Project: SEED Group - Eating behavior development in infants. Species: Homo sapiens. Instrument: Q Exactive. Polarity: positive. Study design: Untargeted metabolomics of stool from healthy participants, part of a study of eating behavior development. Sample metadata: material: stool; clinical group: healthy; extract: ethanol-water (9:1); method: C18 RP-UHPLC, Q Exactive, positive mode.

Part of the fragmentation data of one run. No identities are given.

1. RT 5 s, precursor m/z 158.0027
55.935=116 78.997=110 97.008=424 106.992=491 125.002=1000 128.951=132 135.945=65 146.961=67

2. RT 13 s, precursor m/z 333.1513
55.917=15 84.960=115 129.953=19 135.003=111 149.060=44 223.163=23 227.201=204 236.966=29 294.931=27 308.868=21 310.377=114 317.372=36 319.383=141 320.889=31 321.388=39 321.887=25 330.891=23 333.152=1000

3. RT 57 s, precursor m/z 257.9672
58.066=43 86.060=379 214.053=43 234.951=1000 235.951=61 252.962=56 257.967=118

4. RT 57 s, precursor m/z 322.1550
277.095=72 303.141=1000 304.144=319 322.154=186

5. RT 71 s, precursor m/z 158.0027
55.935=104 78.997=80 94.041=121 97.008=439 106.992=428 125.002=1000 128.951=122 131.064=90 135.945=60 146.961=84

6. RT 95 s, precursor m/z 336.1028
133.017=194 163.028=302 177.044=334 189.044=173 203.059=127 207.055=409 221.070=226 233.070=1000 234.073=200 247.086=169 251.080=545 277.091=168 290.896=541 294.918=381 303.141=709 304.144=174 308.907=548 336.106=528

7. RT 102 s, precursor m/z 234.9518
56.965=60 84.960=201 102.970=46 120.981=20 124.076=14 148.112=11 161.049=43 163.027=14 171.033=33 179.059=11 189.043=142 207.054=97 211.927=20 212.965=41 217.038=43 225.064=31 232.928=9 234.952=1000

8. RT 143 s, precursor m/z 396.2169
121.008=153 123.023=243 131.028=66 137.039=102 147.023=134 149.039=229 193.065=1000 194.068=125 219.081=226 263.107=121 307.132=100 396.219=849

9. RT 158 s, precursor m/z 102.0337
56.965=1000 70.013=155 79.018=596 88.023=109

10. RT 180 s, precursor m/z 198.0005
56.965=44 106.992=49 125.002=118 156.974=85 158.003=57 174.985=1000 175.027=54 198.001=348

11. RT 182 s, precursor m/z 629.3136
193.065=5 207.053=5 233.069=6 485.302=23 570.318=91 571.319=55 629.316=1000

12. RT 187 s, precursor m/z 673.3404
485.303=27 613.341=16 614.344=150 615.347=51 673.345=1000

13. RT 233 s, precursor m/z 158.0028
78.997=82 97.008=440 106.992=443 125.002=1000

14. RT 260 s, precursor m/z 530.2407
89.058=55 126.053=81 425.199=96 443.209=165 461.221=725 462.224=104 479.231=1000 480.235=132 507.226=81

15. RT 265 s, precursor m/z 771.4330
207.065=49 229.075=151 247.085=65 269.106=61 333.173=67 351.184=90 369.194=1000 370.198=70 387.205=125

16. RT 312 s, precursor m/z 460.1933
373.135=187 391.146=1000 392.149=91 396.151=53 409.157=92 414.162=163

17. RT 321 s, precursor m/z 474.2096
173.132=40 351.128=50 369.140=57 387.151=435 405.162=1000 406.165=81 410.167=57 423.172=81 428.178=131

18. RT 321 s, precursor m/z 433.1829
137.046=201 351.128=90 369.140=99 378.146=142 387.151=828 387.653=112 388.154=84 405.162=1000 406.165=111 423.172=86 428.178=46

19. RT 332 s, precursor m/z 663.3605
89.060=62 213.080=139 229.075=616 231.090=106 243.090=103 247.085=252 251.095=83 255.090=272 267.090=192 269.106=478 273.101=101 285.100=261 287.116=90 333.173=359 351.184=1000 352.188=93 369.195=986 370.198=95

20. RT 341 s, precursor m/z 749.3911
89.060=56 232.979=61 250.989=100 365.143=45 383.156=44 401.167=356 419.177=1000 420.180=94 437.188=123 611.381=70 629.392=141

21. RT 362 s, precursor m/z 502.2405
379.159=86 397.171=119 415.183=952 416.186=95 433.193=1000 434.196=99 438.199=63 451.204=89 456.209=68

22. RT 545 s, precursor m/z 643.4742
331.172=17 643.475=1000

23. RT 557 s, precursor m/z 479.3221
98.984=537 100.989=60 124.937=302 142.948=29 311.135=142 311.293=30 479.323=1000

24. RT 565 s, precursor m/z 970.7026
57.070=49 59.049=63 86.060=50 89.060=42 199.133=69 199.169=213 227.201=1000 228.204=45 255.232=768 283.263=168 285.206=46 313.236=51

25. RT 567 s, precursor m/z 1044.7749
57.070=49 89.060=54 199.169=314 227.200=1000 228.204=49 255.231=947 256.235=55 283.262=242

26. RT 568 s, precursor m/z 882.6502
57.070=46 95.085=41 199.133=58 199.169=188 227.201=1000 228.204=50 255.232=836 256.234=55 283.262=175 285.206=71 313.237=71

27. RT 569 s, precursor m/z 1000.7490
57.070=42 199.169=199 227.200=1000 228.204=49 255.231=943 256.235=57 283.262=178
